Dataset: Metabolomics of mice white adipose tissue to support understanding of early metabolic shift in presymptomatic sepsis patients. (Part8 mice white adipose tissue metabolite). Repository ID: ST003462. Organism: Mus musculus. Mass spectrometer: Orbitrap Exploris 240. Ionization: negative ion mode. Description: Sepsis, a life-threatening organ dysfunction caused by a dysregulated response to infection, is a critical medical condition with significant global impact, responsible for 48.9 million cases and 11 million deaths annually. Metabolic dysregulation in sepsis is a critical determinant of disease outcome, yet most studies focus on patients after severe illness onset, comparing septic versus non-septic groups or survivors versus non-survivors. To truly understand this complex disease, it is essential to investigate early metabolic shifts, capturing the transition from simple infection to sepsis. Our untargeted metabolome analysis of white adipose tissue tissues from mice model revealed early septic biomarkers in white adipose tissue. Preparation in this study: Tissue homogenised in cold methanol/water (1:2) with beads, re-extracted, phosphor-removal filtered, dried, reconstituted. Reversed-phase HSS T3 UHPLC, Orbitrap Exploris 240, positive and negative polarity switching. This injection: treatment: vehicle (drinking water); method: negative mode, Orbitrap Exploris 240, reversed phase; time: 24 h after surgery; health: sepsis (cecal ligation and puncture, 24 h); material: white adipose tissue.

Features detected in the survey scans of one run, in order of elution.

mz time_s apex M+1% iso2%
498.785 113 4.0e4 - -
422.954 113 3.6e4 - -
263.866 113 3.2e4 - -
307.856 114 1.3e5 - -
338.859 114 5.8e4 - -
308.864 114 3.3e4 - -
256.955 115 8.4e4 - -
239.903 115 1.2e5 - -
275.880 115 4.6e4 - -
228.960 115 3.5e4 - -
231.871 116 7.5e4 - -
265.851 116 6.2e4 - -
285.909 117 3.2e4 - -
337.994 117 1.6e5 - -
353.913 117 1.4e5 - -
355.910 117 8.9e4 - -
321.930 117 7.0e4 - -
340.943 117 6.1e4 - -
315.941 117 4.7e4 - -
395.953 117 3.8e4 - -
357.907 117 3.7e4 - -
221.947 118 4.5e4 - -
238.875 119 1.3e5 - -
177.845 119 5.8e4 - -
232.859 119 3.4e4 - -
144.923 121 1.5e5 - -
173.926 121 1.4e5 - -
213.873 121 1.3e5 - -
123.878 121 1.3e5 - -
153.913 121 1.3e5 - -
85.947 121 1.2e5 - -
143.884 121 1.1e5 - -
228.846 121 9.7e4 - -
283.856 121 9.5e4 - -
265.890 121 7.7e4 - -
145.881 121 7.6e4 - -
101.934 121 6.6e4 - -
230.843 121 6.4e4 - -
163.897 121 6.0e4 - -
252.916 121 5.5e4 - -
242.887 121 5.5e4 - -
275.919 121 5.0e4 - -
240.872 121 4.9e4 - -
130.936 121 4.5e4 - -
309.856 121 4.4e4 - -
211.918 121 4.1e4 - -
121.904 121 3.7e4 - -
217.871 121 3.6e4 - -
257.857 121 3.6e4 - -
255.861 121 3.3e4 - -
295.882 121 3.2e4 - -
119.908 122 1.3e5 - -
134.895 122 6.0e4 - -
210.879 122 5.9e4 - -
115.921 122 5.0e4 - -
216.871 122 3.7e4 - -
211.831 122 3.6e4 - -
173.876 122 3.1e4 - -
134.988 123 7.9e4 - -
102.934 123 6.3e4 - -
205.936 123 3.3e4 - -
201.957 124 1.9e5 - -
172.947 124 6.9e4 - -
227.937 125 1.6e5 - -
229.952 125 1.4e5 - -
169.899 125 9.5e4 - -
225.957 125 8.8e4 - -
183.947 125 8.4e4 - -
99.926 125 8.2e4 - -
179.928 125 6.9e4 - -
225.915 125 6.3e4 - -
267.944 125 5.6e4 - -
127.957 125 4.0e4 - -
390.906 125 3.5e4 - -
200.950 125 3.1e4 - -
188.949 126 1.9e5 - -
346.880 126 1.8e5 15 5
187.978 126 1.6e5 - -
229.972 126 1.5e5 - -
420.916 126 1.3e5 27 -
332.900 126 1.3e5 - -
268.978 126 1.3e5 - -
377.898 126 1.1e5 11 32
180.917 126 1.0e5 - -
144.959 126 9.8e4 - -
203.014 126 9.0e4 - -
367.869 126 7.9e4 - -
188.921 126 7.8e4 - -
392.886 126 7.2e4 21 14
464.943 126 7.1e4 - -
410.887 126 6.7e4 45 23
214.897 126 6.0e4 - -
115.021 126 5.6e4 - -
185.963 126 5.4e4 - -
376.926 126 5.4e4 - -
375.919 126 5.4e4 - -
313.005 126 4.5e4 - -
322.872 126 4.3e4 - -
227.973 126 4.3e4 - -
234.976 126 4.2e4 - -
